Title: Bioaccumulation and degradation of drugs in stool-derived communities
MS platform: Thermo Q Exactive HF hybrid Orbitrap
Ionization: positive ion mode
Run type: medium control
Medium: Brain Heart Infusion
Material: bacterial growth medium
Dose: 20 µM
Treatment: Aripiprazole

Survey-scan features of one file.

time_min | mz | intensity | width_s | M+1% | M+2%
2.21 | 236.1759 | 1.2e6 | 3 | - | -
2.21 | 335.1460 | 1.2e6 | 2 | - | -
2.21 | 302.1710 | 9.3e5 | 3 | - | -
2.21 | 547.2980 | 9.2e5 | 3 | 34 | -
2.21 | 185.0921 | 8.2e5 | 3 | - | -
2.21 | 358.2086 | 6.5e5 | 2 | - | -
2.21 | 170.0924 | 5.6e5 | 2 | - | -
2.21 | 145.1336 | 5.4e5 | 2 | - | -
2.21 | 350.2075 | 5.3e5 | 3 | - | -
2.21 | 70.0658 | 4.7e5 | 8 | - | -
2.21 | 183.0764 | 4.6e5 | 3 | - | -
2.21 | 190.1075 | 4.3e5 | 2 | - | -
2.21 | 264.2436 | 3.9e5 | 2 | - | -
2.21 | 484.2769 | 3.4e5 | 2 | - | -
2.21 | 251.1140 | 3.4e6 | 2 | - | -
2.21 | 689.4347 | 2.8e6 | 3 | 42 | 12
2.21 | 404.1331 | 2.7e6 | 2 | - | -
2.21 | 358.1428 | 2.3e6 | 4 | 16 | -
2.21 | 604.3456 | 2.1e6 | 2 | 29 | -
2.21 | 235.0748 | 2.0e6 | 3 | - | -
2.21 | 240.1707 | 1.5e6 | 2 | - | -
2.21 | 209.1285 | 1.4e6 | 3 | - | -
2.21 | 484.3128 | 1.0e6 | 3 | - | -
2.21 | 429.2344 | 9.9e5 | 2 | - | -
2.21 | 140.0819 | 8.3e5 | 2 | - | -
2.21 | 258.1337 | 8.2e5 | 3 | - | -
2.21 | 279.6679 | 6.7e5 | 2 | - | -
2.21 | 232.1290 | 6.5e5 | 3 | - | -
2.21 | 236.0589 | 6.0e5 | 2 | - | -
2.21 | 199.1078 | 5.6e5 | 5 | - | -
2.21 | 483.2876 | 5.2e5 | 2 | - | -
2.21 | 189.1234 | 4.8e5 | 3 | - | -
2.21 | 250.1188 | 4.7e5 | 3 | - | -
2.21 | 123.0555 | 4.5e5 | 4 | - | -
2.21 | 552.2794 | 3.5e5 | 2 | - | -
2.21 | 266.1139 | 3.4e5 | 3 | - | -
2.22 | 344.1817 | 3.4e6 | 2 | 14 | -
2.22 | 225.1235 | 1.5e6 | 3 | 11 | -
2.22 | 317.1818 | 1.1e6 | 2 | - | -
2.22 | 217.1182 | 1.0e6 | 3 | - | -
2.22 | 193.0971 | 6.9e5 | 3 | - | -
2.22 | 219.0975 | 6.3e5 | 4 | - | -
2.22 | 653.3394 | 5.6e5 | 2 | - | -
2.22 | 132.5722 | 5.1e5 | 2 | - | -
2.22 | 291.1341 | 4.8e5 | 2 | - | -
2.22 | 171.0765 | 3.9e5 | 3 | - | -
2.22 | 226.1072 | 3.4e5 | 2 | - | -
2.22 | 132.5753 | 3.3e5 | 2 | - | -
2.23 | 302.2075 | 3.0e6 | 4 | - | -
2.23 | 419.2321 | 2.0e6 | 3 | 20 | -
2.23 | 345.2211 | 1.7e6 | 2 | 35 | -
2.23 | 203.1293 | 1.0e6 | 2 | - | -
2.23 | 162.0761 | 7.8e5 | 3 | - | -
2.23 | 232.1677 | 7.6e5 | 3 | - | -
2.23 | 257.1497 | 5.4e5 | 5 | - | -
2.23 | 272.1240 | 4.0e5 | 2 | - | -
2.23 | 102.0552 | 3.8e5 | 7 | - | -
2.23 | 272.1607 | 3.7e5 | 2 | - | -
2.23 | 373.2446 | 3.6e5 | 3 | - | -
2.23 | 338.1822 | 2.3e6 | 3 | 16 | -
2.23 | 233.1034 | 2.1e6 | 2 | - | -
2.23 | 329.1498 | 1.2e6 | 2 | 21 | -
2.23 | 474.2349 | 1.0e6 | 2 | - | -
2.23 | 228.1230 | 7.5e5 | 3 | - | -
2.23 | 334.1397 | 6.7e5 | 2 | - | -
2.23 | 226.1185 | 6.0e5 | 2 | - | -
2.23 | 707.0754 | 3.9e5 | 2 | - | -
2.23 | 257.1735 | 3.5e5 | 2 | - | -
2.24 | 343.1877 | 3.4e6 | 2 | 11 | -
2.24 | 713.0671 | 3.2e6 | 3 | 10 | 74
2.24 | 63.5394 | 2.5e6 | 2 | - | -
2.24 | 711.0699 | 2.4e6 | 3 | 12 | -
2.24 | 709.0731 | 1.5e6 | 2 | - | -
2.24 | 146.0812 | 1.5e6 | 3 | - | -
2.24 | 717.0613 | 1.2e6 | 3 | - | -
2.24 | 279.0982 | 1.1e6 | 3 | - | -
2.24 | 719.0577 | 5.3e5 | 3 | - | -
2.24 | 338.0501 | 4.8e5 | 3 | - | -
2.24 | 446.0543 | 4.3e5 | 3 | - | -
2.24 | 496.2763 | 4.2e5 | 2 | - | -
2.24 | 288.1345 | 3.9e5 | 2 | - | -
2.24 | 136.0758 | 3.5e5 | 10 | - | -
2.25 | 132.0656 | 2.9e6 | 2 | - | -
2.25 | 247.1079 | 2.1e6 | 2 | 16 | -
2.25 | 185.0556 | 1.0e6 | 2 | - | -
2.25 | 229.0832 | 6.5e5 | 2 | - | -
2.25 | 63.7899 | 4.6e5 | 2 | - | -
2.25 | 174.0762 | 4.2e5 | 3 | - | -
2.25 | 501.0545 | 3.9e5 | 2 | - | -
2.25 | 160.1080 | 2.5e6 | 3 | - | -
2.25 | 202.0822 | 2.3e6 | 2 | - | -
2.25 | 336.1920 | 1.2e6 | 6 | - | -
2.25 | 490.2763 | 1.1e6 | 4 | - | -
2.25 | 375.1911 | 1.0e6 | 2 | - | -
2.25 | 157.1085 | 9.4e5 | 3 | - | -
2.25 | 332.1272 | 6.7e5 | 2 | - | -
2.25 | 130.0500 | 6.0e5 | 7 | - | -
2.26 | 279.1375 | 3.8e6 | 2 | - | -
2.26 | 273.1918 | 2.2e6 | 2 | - | -
2.26 | 167.0814 | 1.0e6 | 2 | - | -
2.26 | 253.0298 | 8.8e5 | 2 | - | -
2.26 | 63.7915 | 8.8e5 | 2 | - | -
2.26 | 371.1927 | 6.2e5 | 2 | - | -
2.26 | 288.1555 | 6.1e5 | 2 | - | -
2.26 | 256.1295 | 5.4e5 | 2 | - | -
2.26 | 180.1019 | 5.2e5 | 3 | - | -
2.26 | 237.1346 | 5.0e5 | 2 | - | -
2.26 | 167.1179 | 4.7e5 | 2 | - | -
2.26 | 375.2028 | 4.0e5 | 2 | - | -
2.26 | 493.2287 | 3.5e5 | 2 | - | -
2.27 | 229.0642 | 4.7e6 | 2 | - | -
2.27 | 141.1023 | 3.6e6 | 2 | - | -
2.27 | 216.0979 | 2.6e6 | 4 | - | -
2.27 | 196.0968 | 1.7e6 | 3 | - | -
2.27 | 287.1716 | 1.5e6 | 2 | - | -
2.27 | 408.2238 | 1.4e6 | 2 | - | -
2.27 | 159.1241 | 1.4e6 | 2 | - | -
2.27 | 63.7904 | 1.3e6 | 2 | - | -
2.27 | 199.0714 | 1.1e6 | 3 | - | -
2.27 | 84.9116 | 9.6e5 | 3 | - | -
2.27 | 235.1438 | 9.5e5 | 2 | - | -
2.27 | 368.2181 | 6.1e5 | 2 | - | -
2.27 | 194.1290 | 4.8e5 | 2 | - | -
2.27 | 223.1076 | 3.7e5 | 5 | - | -
2.27 | 249.1237 | 3.6e5 | 2 | - | -
2.27 | 260.1429 | 3.4e6 | 2 | 15 | -
2.27 | 227.1391 | 3.1e6 | 2 | - | -
2.27 | 210.1006 | 1.2e6 | 2 | - | -
2.27 | 477.2379 | 1.2e6 | 3 | - | -
2.27 | 601.3344 | 7.2e5 | 2 | - | -
2.27 | 189.1134 | 5.6e5 | 2 | - | -
2.27 | 417.2165 | 5.3e5 | 6 | - | -
2.28 | 114.8929 | 2.2e6 | 2 | - | -
2.28 | 84.0812 | 2.1e6 | 2 | - | -
2.28 | 145.1084 | 1.8e6 | 3 | - | -
2.28 | 269.1262 | 1.0e6 | 2 | - | -
2.28 | 96.3098 | 9.7e5 | 1 | - | -
2.29 | 254.0538 | 4.1e6 | 4 | - | -
2.29 | 146.0601 | 3.7e6 | 2 | - | -
2.29 | 144.0810 | 3.3e6 | 2 | - | -
2.29 | 159.0918 | 3.0e6 | 2 | - | -
2.29 | 499.1990 | 2.6e6 | 3 | 32 | -
2.29 | 206.0945 | 1.9e6 | 1 | - | -
2.29 | 132.0809 | 1.8e6 | 2 | - | -
2.29 | 315.9307 | 1.6e6 | 2 | - | -
2.29 | 215.1390 | 1.3e6 | 3 | - | -
2.29 | 77.0392 | 1.3e6 | 1 | - | -
2.29 | 317.9282 | 9.0e5 | 2 | - | -
2.29 | 96.3117 | 7.6e5 | 1 | - | -
2.29 | 210.1286 | 4.2e6 | 2 | - | -
2.29 | 484.0442 | 3.3e6 | 2 | - | -
2.29 | 91.0546 | 3.1e6 | 2 | - | -
2.29 | 165.4882 | 2.3e6 | 2 | - | -
2.29 | 664.1910 | 2.2e6 | 2 | - | -
2.29 | 190.0862 | 1.6e6 | 2 | - | -
2.29 | 648.0676 | 1.4e6 | 2 | - | -
2.29 | 121.0780 | 1.2e6 | 2 | - | -
2.29 | 192.0960 | 1.1e6 | 3 | - | -
2.29 | 121.0650 | 1.0e6 | 2 | - | -
2.29 | 554.3376 | 9.2e5 | 7 | - | -
2.29 | 93.0702 | 9.2e5 | 2 | - | -
2.29 | 119.0731 | 8.2e5 | 2 | - | -
2.29 | 102.0467 | 6.9e5 | 2 | - | -
2.29 | 96.5610 | 3.9e5 | 2 | - | -
2.30 | 130.0652 | 2.7e6 | 2 | - | -
2.30 | 315.1818 | 1.3e6 | 2 | - | -
2.30 | 353.1373 | 1.3e6 | 2 | - | -
2.30 | 207.1129 | 1.3e6 | 2 | - | -
2.30 | 518.9665 | 8.7e5 | 2 | - | -
2.30 | 60.4989 | 7.9e5 | 2 | - | -
2.30 | 607.1702 | 6.6e5 | 2 | - | -
2.31 | 409.9209 | 4.1e6 | 2 | - | -
2.31 | 206.8860 | 3.4e6 | 2 | - | -
2.31 | 528.9948 | 3.3e6 | 2 | - | -
2.31 | 252.0456 | 2.1e6 | 3 | - | -
2.31 | 124.9228 | 2.0e6 | 2 | - | -
2.31 | 591.2902 | 1.7e6 | 6 | - | -
2.31 | 471.2007 | 1.5e6 | 3 | - | -
2.31 | 244.0929 | 1.4e6 | 2 | - | -
2.31 | 117.1024 | 1.3e6 | 2 | - | -
2.31 | 146.1652 | 1.1e6 | 2 | - | -
2.31 | 545.1179 | 1.1e6 | 2 | - | -
2.31 | 112.0508 | 1.1e6 | 2 | - | -
2.31 | 201.0889 | 1.0e6 | 4 | - | -
2.31 | 208.8840 | 8.5e5 | 2 | - | -
2.31 | 79.9902 | 5.9e5 | 2 | - | -
2.31 | 290.8473 | 3.6e6 | 3 | - | -
2.31 | 282.0486 | 3.0e6 | 3 | - | -
2.31 | 437.2161 | 1.9e6 | 3 | - | -
2.31 | 553.3345 | 1.9e6 | 6 | - | -
2.31 | 404.1349 | 1.9e6 | 3 | - | -
2.31 | 331.1167 | 1.6e6 | 2 | - | -
2.31 | 114.0915 | 1.6e6 | 5 | - | -
2.31 | 302.1500 | 1.5e6 | 4 | - | -
2.31 | 602.3654 | 1.0e6 | 3 | - | -
2.32 | 427.2191 | 1.9e6 | 3 | - | -
2.32 | 465.1747 | 1.8e6 | 2 | - | -
2.32 | 293.9732 | 1.5e6 | 2 | - | -
2.32 | 293.1130 | 8.1e5 | 2 | - | -
2.32 | 375.9364 | 4.5e6 | 2 | - | -
2.32 | 433.2446 | 2.5e6 | 3 | - | -
2.32 | 345.1843 | 1.7e6 | 3 | - | -
2.32 | 461.0257 | 1.6e6 | 2 | - | -
2.32 | 459.8979 | 1.5e6 | 2 | - | -
2.32 | 292.8454 | 8.9e5 | 2 | - | -
2.32 | 558.3132 | 8.4e5 | 2 | - | -
2.32 | 543.8592 | 7.5e5 | 2 | - | -
2.32 | 441.2343 | 7.5e5 | 3 | - | -
2.33 | 265.1118 | 3.7e6 | 3 | - | -
2.33 | 173.1286 | 2.9e6 | 2 | - | -
2.33 | 132.5282 | 2.2e6 | 2 | - | -
2.33 | 524.3079 | 2.0e6 | 3 | 25 | -
2.33 | 301.0949 | 2.0e6 | 3 | - | -
2.33 | 75.0322 | 6.7e5 | 3 | - | -
2.34 | 242.1611 | 1.8e6 | 4 | - | -
2.34 | 195.1606 | 1.7e6 | 3 | - | -
2.34 | 431.2322 | 1.5e6 | 3 | - | -
2.34 | 469.1883 | 7.2e5 | 4 | - | -
2.34 | 114.0664 | 6.3e5 | 4 | - | -
2.35 | 209.1284 | 2.7e6 | 4 | - | -
2.35 | 305.0665 | 1.4e6 | 3 | - | -
2.35 | 548.3067 | 1.1e6 | 3 | - | -
2.35 | 227.1522 | 1.0e6 | 2 | - | -
2.35 | 264.1108 | 9.1e5 | 3 | - | -
2.35 | 391.2076 | 7.6e5 | 3 | - | -
2.35 | 334.1792 | 7.3e5 | 2 | - | -
2.35 | 669.3934 | 5.3e5 | 2 | - | -
2.35 | 295.1653 | 3.8e6 | 3 | - | -
2.35 | 300.0417 | 2.0e6 | 2 | - | -
2.35 | 618.2584 | 1.5e6 | 2 | - | -
2.35 | 227.1389 | 1.4e6 | 2 | - | -
2.35 | 359.2288 | 1.1e6 | 3 | - | -
2.35 | 104.1073 | 8.5e5 | 3 | - | -
2.35 | 728.4088 | 7.8e5 | 3 | - | -
2.35 | 158.1177 | 7.4e5 | 3 | - | -
2.35 | 70.0657 | 6.9e5 | 3 | - | -
2.35 | 586.2617 | 6.5e5 | 2 | - | -
2.36 | 326.1477 | 3.9e6 | 3 | 11 | -
2.36 | 203.2231 | 3.7e6 | 3 | 17 | -
2.36 | 196.0969 | 2.5e6 | 2 | - | -
2.36 | 69.0704 | 2.5e6 | 1 | - | -
2.36 | 360.1916 | 1.9e6 | 2 | - | -
2.36 | 550.7929 | 1.8e6 | 2 | - | -
2.36 | 230.1520 | 1.5e6 | 2 | - | -
2.36 | 146.1652 | 1.1e6 | 3 | - | -
2.36 | 370.1740 | 1.1e6 | 6 | - | -
2.36 | 88.1125 | 7.3e5 | 2 | - | -
2.36 | 397.1849 | 7.0e5 | 2 | - | -
2.37 | 330.1661 | 4.7e6 | 2 | - | -
2.37 | 368.1220 | 1.8e6 | 4 | - | -
2.37 | 588.3502 | 1.7e6 | 2 | - | -
2.37 | 160.0969 | 1.7e6 | 2 | - | -
2.37 | 631.3448 | 1.6e6 | 2 | - | -
2.37 | 239.1139 | 1.6e6 | 2 | - | -
2.37 | 332.2181 | 1.4e6 | 8 | - | -
2.37 | 711.3600 | 1.4e6 | 2 | 78 | -
2.37 | 233.0436 | 1.3e6 | 2 | - | -
2.37 | 562.2902 | 9.2e5 | 2 | - | -
2.37 | 384.1897 | 9.2e5 | 2 | - | -
2.37 | 765.4864 | 9.0e5 | 2 | - | -
2.37 | 600.2464 | 8.5e5 | 2 | - | -
2.37 | 213.1234 | 8.0e5 | 3 | - | -
2.37 | 626.3076 | 6.8e5 | 2 | - | -
2.37 | 445.2119 | 6.5e5 | 2 | - | -
2.37 | 803.4427 | 6.1e5 | 2 | - | -
2.37 | 719.8740 | 6.0e5 | 2 | - | -
2.37 | 373.2449 | 4.1e5 | 3 | - | -
2.37 | 144.1019 | 4.0e6 | 2 | - | -
2.37 | 360.1321 | 3.3e6 | 2 | - | -
2.37 | 182.0812 | 3.0e6 | 2 | - | -
2.37 | 461.2607 | 2.5e6 | 3 | - | -
2.37 | 212.1393 | 2.0e6 | 2 | - | -
2.37 | 270.1562 | 1.5e6 | 3 | - | -
2.37 | 356.1580 | 1.5e6 | 2 | - | -
2.37 | 87.0939 | 1.4e6 | 5 | - | -
2.37 | 132.0886 | 1.3e6 | 4 | - | -
2.37 | 204.1232 | 1.1e6 | 2 | - | -
2.37 | 366.2021 | 9.1e5 | 2 | - | -
2.37 | 286.1398 | 8.4e5 | 4 | - | -
2.37 | 350.1742 | 6.7e5 | 2 | - | -
2.37 | 403.2552 | 5.2e5 | 3 | - | -
2.38 | 838.4449 | 3.7e6 | 2 | 60 | -
2.38 | 346.2340 | 2.9e6 | 3 | - | -
2.38 | 399.2604 | 1.9e6 | 7 | - | -
2.38 | 318.2024 | 1.8e6 | 4 | - | -
2.38 | 547.2976 | 1.5e6 | 4 | - | -
2.38 | 104.0709 | 1.5e6 | 8 | - | -
2.38 | 358.1197 | 1.3e6 | 2 | - | -
2.38 | 539.3186 | 1.2e6 | 2 | - | -
2.38 | 876.4005 | 1.0e6 | 2 | - | -
2.38 | 102.0916 | 9.7e5 | 2 | - | -
2.38 | 689.4344 | 8.3e5 | 2 | - | -
2.38 | 260.0533 | 6.1e5 | 2 | - | -
2.39 | 275.1715 | 3.6e6 | 2 | - | -
2.39 | 326.2075 | 3.5e6 | 4 | - | -
2.39 | 320.1636 | 3.4e6 | 2 | - | -
2.39 | 617.3300 | 2.4e6 | 2 | - | -
2.39 | 591.2535 | 1.6e6 | 2 | - | -
2.39 | 614.3058 | 1.6e6 | 2 | - | -
2.39 | 329.1821 | 3.8e6 | 2 | - | -
2.39 | 553.2984 | 3.6e6 | 2 | - | -
2.40 | 117.7252 | 2.8e6 | 2 | - | -
2.40 | 236.1622 | 2.4e6 | 2 | - | -
2.40 | 118.4493 | 2.4e6 | 2 | - | -
2.40 | 821.4398 | 2.2e6 | 3 | 49 | -
2.40 | 104.9312 | 6.9e5 | 3 | - | -
2.40 | 443.2864 | 3.7e6 | 2 | - | -
2.40 | 257.1474 | 3.1e6 | 2 | - | -
2.40 | 140.0682 | 2.9e6 | 2 | - | -
2.40 | 198.1238 | 1.1e6 | 3 | - | -
2.40 | 652.3680 | 8.5e5 | 3 | - | -
2.41 | 371.1926 | 1.6e6 | 4 | - | -
2.41 | 527.3184 | 1.2e6 | 3 | - | -
2.42 | 292.1658 | 3.5e6 | 2 | - | -
2.42 | 181.0972 | 2.9e6 | 2 | - | -
2.42 | 405.2710 | 2.9e6 | 2 | - | -
2.42 | 97.0764 | 2.5e6 | 2 | - | -
2.42 | 62.0606 | 4.0e6 | 2 | - | -
2.42 | 70.0656 | 2.5e6 | 3 | - | -
2.42 | 673.2954 | 1.9e6 | 4 | - | -
2.43 | 208.1810 | 4.7e6 | 2 | - | -
2.43 | 600.2462 | 3.4e6 | 2 | - | -
2.43 | 805.3915 | 2.3e6 | 2 | - | -
2.43 | 300.1917 | 1.8e6 | 4 | - | -
2.43 | 366.2024 | 1.2e6 | 2 | - | -
2.43 | 371.2288 | 8.1e5 | 2 | - | -
2.44 | 747.3380 | 2.8e6 | 2 | - | -
2.44 | 224.1395 | 2.3e6 | 2 | - | -
2.44 | 243.1088 | 2.0e6 | 2 | - | -
2.44 | 518.2645 | 1.8e6 | 2 | - | -
2.44 | 254.1611 | 1.5e6 | 3 | - | -
2.44 | 389.2397 | 1.4e6 | 5 | - | -
2.44 | 876.4017 | 1.4e6 | 2 | - | -
2.44 | 510.3287 | 1.3e6 | 2 | - | -
2.44 | 383.2289 | 8.5e5 | 2 | - | -
2.44 | 352.1868 | 8.2e5 | 4 | - | -
2.44 | 399.2605 | 7.0e5 | 2 | - | -
2.44 | 150.5746 | 5.2e5 | 2 | - | -
2.44 | 297.1556 | 5.1e5 | 2 | - | -
2.45 | 151.0578 | 3.7e6 | 2 | - | -
2.45 | 553.3347 | 2.5e6 | 3 | 49 | -
2.45 | 276.1344 | 2.4e6 | 2 | - | -
2.45 | 242.1135 | 2.4e6 | 2 | - | -
2.45 | 146.0812 | 2.3e6 | 2 | - | -
2.45 | 417.2133 | 2.1e6 | 2 | 26 | -
2.45 | 87.0267 | 1.6e6 | 2 | - | -
2.45 | 320.1614 | 1.5e6 | 2 | - | -
2.45 | 450.2444 | 1.4e6 | 2 | 28 | -
2.45 | 429.2707 | 1.4e6 | 4 | - | -
2.45 | 814.4554 | 1.3e6 | 2 | - | -
2.45 | 100.0760 | 1.2e6 | 4 | - | -
2.45 | 145.0972 | 1.1e6 | 2 | - | -
2.45 | 401.2874 | 9.7e5 | 2 | - | -
2.45 | 151.0552 | 9.6e5 | 2 | - | -
2.45 | 241.1548 | 9.1e5 | 2 | - | -
2.45 | 157.1023 | 8.2e5 | 2 | - | -
2.45 | 415.2554 | 8.0e5 | 4 | - | -
2.45 | 166.0533 | 7.9e5 | 2 | - | -
2.45 | 134.0313 | 7.3e5 | 1 | - | -
2.45 | 736.4297 | 7.2e5 | 2 | - | -
2.45 | 442.2660 | 6.5e5 | 2 | - | -
2.45 | 186.1489 | 5.2e5 | 4 | - | -
2.45 | 795.4247 | 4.6e5 | 2 | - | -
2.45 | 172.1079 | 4.6e5 | 2 | - | -
2.45 | 298.1511 | 4.2e5 | 2 | - | -
2.45 | 316.1980 | 3.6e5 | 2 | - | -
2.45 | 195.1606 | 3.2e6 | 2 | - | -
2.45 | 221.0920 | 2.0e6 | 2 | - | -
2.45 | 796.3642 | 1.8e6 | 3 | - | -
2.45 | 306.1474 | 1.6e6 | 2 | - | -
2.45 | 61.0113 | 1.6e6 | 2 | - | -
2.45 | 357.1770 | 1.1e6 | 4 | - | -
2.45 | 126.1027 | 1.0e6 | 2 | - | -
2.45 | 112.1032 | 8.9e5 | 2 | - | -
2.45 | 364.1886 | 7.3e5 | 2 | - | -
2.45 | 300.2029 | 7.1e5 | 2 | - | -
2.45 | 444.2820 | 6.5e5 | 2 | - | -
2.45 | 382.2452 | 6.3e5 | 3 | - | -
2.45 | 304.1505 | 5.7e5 | 2 | - | -
2.45 | 407.2283 | 4.8e5 | 3 | - | -
2.45 | 199.1079 | 4.5e5 | 3 | - | -
2.45 | 303.1551 | 4.4e5 | 3 | - | -
2.45 | 235.1190 | 4.2e5 | 4 | - | -
2.45 | 244.1294 | 3.6e5 | 4 | - | -
2.46 | 314.2077 | 6.4e5 | 2 | - | -
2.46 | 84.2664 | 4.9e5 | 2 | - | -
2.46 | 185.0922 | 4.8e5 | 2 | - | -
2.46 | 370.1741 | 4.1e5 | 3 | - | -
2.46 | 103.0545 | 3.8e5 | 4 | - | -
2.46 | 393.2136 | 3.5e5 | 3 | - | -
2.47 | 72.4882 | 2.6e6 | 2 | - | -
2.47 | 157.0972 | 1.7e6 | 2 | - | -
2.47 | 72.4895 | 1.4e6 | 2 | - | -
2.47 | 155.0815 | 1.2e6 | 2 | - | -
2.47 | 163.0979 | 1.1e6 | 2 | - | -
2.47 | 326.7051 | 8.8e5 | 2 | - | -
2.47 | 359.2289 | 8.2e5 | 3 | - | -
2.47 | 163.1023 | 7.8e5 | 2 | - | -
2.47 | 72.5997 | 7.0e5 | 2 | - | -
2.47 | 368.2295 | 5.0e5 | 3 | - | -
